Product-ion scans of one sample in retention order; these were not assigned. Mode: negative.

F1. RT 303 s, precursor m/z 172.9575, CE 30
peak_mz	INTENSITY
154.9497	252
136.9396	1000
76.9690	89

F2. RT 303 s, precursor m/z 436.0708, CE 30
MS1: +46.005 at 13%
peak_mz	INTENSITY
99.0084	1000

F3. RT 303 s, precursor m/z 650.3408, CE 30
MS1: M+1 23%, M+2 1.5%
peak_mz	INTENSITY
614.3897	73
614.3706	201
612.3668	1000
612.3201	55
499.3190	49
429.2658	61
428.2924	61
427.2524	69

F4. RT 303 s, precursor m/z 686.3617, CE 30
peak_mz	INTENSITY
686.3539	78
612.4313	74
612.3983	185
612.3779	1000
612.3624	185

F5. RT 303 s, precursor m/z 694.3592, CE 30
peak_mz	INTENSITY
658.1214	47
634.3431	1000
612.3757	411
80.9172	199

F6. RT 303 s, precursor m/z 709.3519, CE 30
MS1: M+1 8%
peak_mz	INTENSITY
709.3456	420
251.1001	1000
214.0689	231
95.9774	425

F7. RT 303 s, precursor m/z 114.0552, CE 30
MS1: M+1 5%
peak_mz	INTENSITY
114.0554	1000

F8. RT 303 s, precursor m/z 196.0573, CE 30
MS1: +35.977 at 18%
peak_mz	INTENSITY
177.8992	1000
160.8978	951
114.0611	133
110.0726	131

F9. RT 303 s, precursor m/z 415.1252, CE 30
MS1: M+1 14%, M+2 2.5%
peak_mz	INTENSITY
241.0772	1000
197.0889	411

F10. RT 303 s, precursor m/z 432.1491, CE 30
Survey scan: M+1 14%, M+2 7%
peak_mz	INTENSITY
317.1293	1000
275.1102	444
131.0479	306

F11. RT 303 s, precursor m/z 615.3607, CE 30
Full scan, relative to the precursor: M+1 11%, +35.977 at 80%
peak_mz	INTENSITY
615.3610	1000

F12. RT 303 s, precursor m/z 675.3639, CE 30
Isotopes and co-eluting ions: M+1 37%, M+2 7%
peak_mz	INTENSITY
675.3714	340
612.3705	1000
61.9888	530

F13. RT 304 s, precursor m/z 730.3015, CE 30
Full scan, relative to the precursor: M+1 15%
peak_mz	INTENSITY
730.3110	1000
612.3844	610
612.3583	305
196.0628	173
116.9310	934

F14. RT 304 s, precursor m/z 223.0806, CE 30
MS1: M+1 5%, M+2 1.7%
peak_mz	INTENSITY
90.9703	35
59.0147	1000

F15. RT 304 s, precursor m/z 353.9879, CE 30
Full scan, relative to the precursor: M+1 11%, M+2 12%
peak_mz	INTENSITY
148.0097	130
139.0134	1000
129.0132	40
111.0186	281
74.0085	31
64.9566	72

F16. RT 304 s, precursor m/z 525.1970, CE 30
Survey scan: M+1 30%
peak_mz	INTENSITY
371.1465	1000
128.0342	822

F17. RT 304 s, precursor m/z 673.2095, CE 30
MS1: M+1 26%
peak_mz	INTENSITY
613.3895	767
613.3653	1000
612.3622	533
442.3007	226
428.2677	56
427.2577	56

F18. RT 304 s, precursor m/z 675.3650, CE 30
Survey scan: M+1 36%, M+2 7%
peak_mz	INTENSITY
675.3630	316
612.3676	1000
61.9886	538

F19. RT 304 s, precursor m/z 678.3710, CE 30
peak_mz	INTENSITY
678.3810	70
675.3470	70
656.3190	207
615.3936	1000
612.3682	299
61.9902	148

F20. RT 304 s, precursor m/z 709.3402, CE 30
peak_mz	INTENSITY
709.3304	1000
95.9759	874

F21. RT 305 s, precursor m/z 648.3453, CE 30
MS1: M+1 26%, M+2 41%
peak_mz	INTENSITY
648.3521	63
612.3691	1000
427.2640	52

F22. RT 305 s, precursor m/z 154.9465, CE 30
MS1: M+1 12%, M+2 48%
peak_mz	INTENSITY
76.9692	53
59.0144	1000

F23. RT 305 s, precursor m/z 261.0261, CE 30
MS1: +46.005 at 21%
peak_mz	INTENSITY
242.9126	369
201.0089	671
80.9165	852
59.0151	1000

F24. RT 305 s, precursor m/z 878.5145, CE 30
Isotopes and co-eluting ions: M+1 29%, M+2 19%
peak_mz	INTENSITY
265.1446	1000

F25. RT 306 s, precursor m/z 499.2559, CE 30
peak_mz	INTENSITY
455.2212	1000
437.2154	476
400.9633	228
341.1685	815
157.0680	190
152.0697	701

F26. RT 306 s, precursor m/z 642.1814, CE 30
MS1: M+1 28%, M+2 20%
peak_mz	INTENSITY
642.1832	1000
624.3299	7
624.2853	7
598.3864	30

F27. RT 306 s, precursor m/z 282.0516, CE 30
peak_mz	INTENSITY
222.0070	428
185.9899	98
167.0827	649
161.9896	830
151.0315	176
148.9931	175
139.0342	1000
137.9865	421
126.0109	322
125.0294	161
119.9833	157
118.9786	156
116.9493	78
114.0567	77
98.0057	71
61.9888	226
42.0040	482

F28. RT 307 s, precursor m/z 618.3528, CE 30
peak_mz	INTENSITY
618.3582	1000
618.3068	14

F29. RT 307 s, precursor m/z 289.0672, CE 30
peak_mz	INTENSITY
100.9758	1000

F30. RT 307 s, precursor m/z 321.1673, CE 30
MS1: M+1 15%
peak_mz	INTENSITY
229.1311	200
229.1156	1000
215.1401	258
185.0943	240
156.0698	330
118.0559	383
100.0149	440
74.0254	606
60.9949	550

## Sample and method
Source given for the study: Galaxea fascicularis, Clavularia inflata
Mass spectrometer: ABI Sciex 6600 TripleTOF
Sample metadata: treatment: heat stress (33 °C); material: whole coral holobiont; method: HILIC, negative mode; time: 72 h; chromatography: HILIC; ACQUITY UPLC BEH Amide (100 x 2.1mm,1.7um)
Project: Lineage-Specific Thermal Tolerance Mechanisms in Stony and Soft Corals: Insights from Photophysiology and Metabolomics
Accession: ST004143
